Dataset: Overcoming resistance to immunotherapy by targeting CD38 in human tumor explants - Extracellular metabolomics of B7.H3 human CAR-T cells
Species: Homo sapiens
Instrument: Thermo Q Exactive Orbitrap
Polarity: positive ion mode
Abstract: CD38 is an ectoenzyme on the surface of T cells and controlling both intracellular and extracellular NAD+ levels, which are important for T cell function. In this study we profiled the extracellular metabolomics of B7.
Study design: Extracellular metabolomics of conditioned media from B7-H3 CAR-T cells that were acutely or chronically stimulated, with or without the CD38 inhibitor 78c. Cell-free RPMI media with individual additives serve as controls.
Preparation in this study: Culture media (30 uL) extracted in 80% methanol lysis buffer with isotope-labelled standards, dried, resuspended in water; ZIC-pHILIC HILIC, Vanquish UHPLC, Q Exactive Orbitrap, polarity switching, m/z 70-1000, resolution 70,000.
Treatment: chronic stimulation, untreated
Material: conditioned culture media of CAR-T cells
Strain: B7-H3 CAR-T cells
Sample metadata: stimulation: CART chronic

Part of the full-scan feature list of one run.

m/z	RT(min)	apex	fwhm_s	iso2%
156.070	9.72	6.2e5	13	-
150.014	9.72	5.9e5	8	-
247.165	9.72	5.5e5	10	-
392.288	9.72	4.2e5	478	-
445.193	9.72	3.5e5	17	-
302.098	9.72	3.4e5	20	-
175.119	9.74	1.7e6	17	-
384.115	9.74	1.7e6	8	-
309.129	9.74	1.7e6	6	-
342.139	9.74	1.6e6	5	-
228.196	9.74	9.2e5	148	-
156.084	9.74	6.8e5	13	-
79.043	9.74	6.0e5	9	-
318.130	9.74	5.9e5	6	-
248.137	9.74	4.3e5	13	-
154.098	9.74	4.3e5	38	-
184.027	9.74	3.9e5	6	-
188.092	9.74	3.9e5	17	-
115.075	9.74	3.7e5	67	-
465.169	9.74	3.7e5	6	-
233.062	9.74	3.6e5	5	-
110.057	9.75	2.8e6	9	-
365.105	9.75	1.7e6	18	-
150.076	9.75	1.6e6	9	-
315.154	9.75	1.0e6	12	-
399.144	9.75	6.2e5	10	-
337.172	9.75	6.0e5	15	-
950.709	9.75	5.1e5	16	-
180.062	9.75	5.1e5	12	-
139.050	9.75	4.8e5	15	-
381.079	9.75	4.5e5	13	-
273.065	9.75	4.2e5	8	-
142.086	9.75	4.2e5	13	-
343.190	9.75	3.9e5	29	-
107.047	9.75	3.7e5	8	-
152.082	9.75	3.4e5	32	-
145.050	9.75	3.4e5	17	-
235.129	9.77	1.9e6	12	-
205.118	9.77	9.1e5	13	-
353.119	9.77	5.9e5	15	-
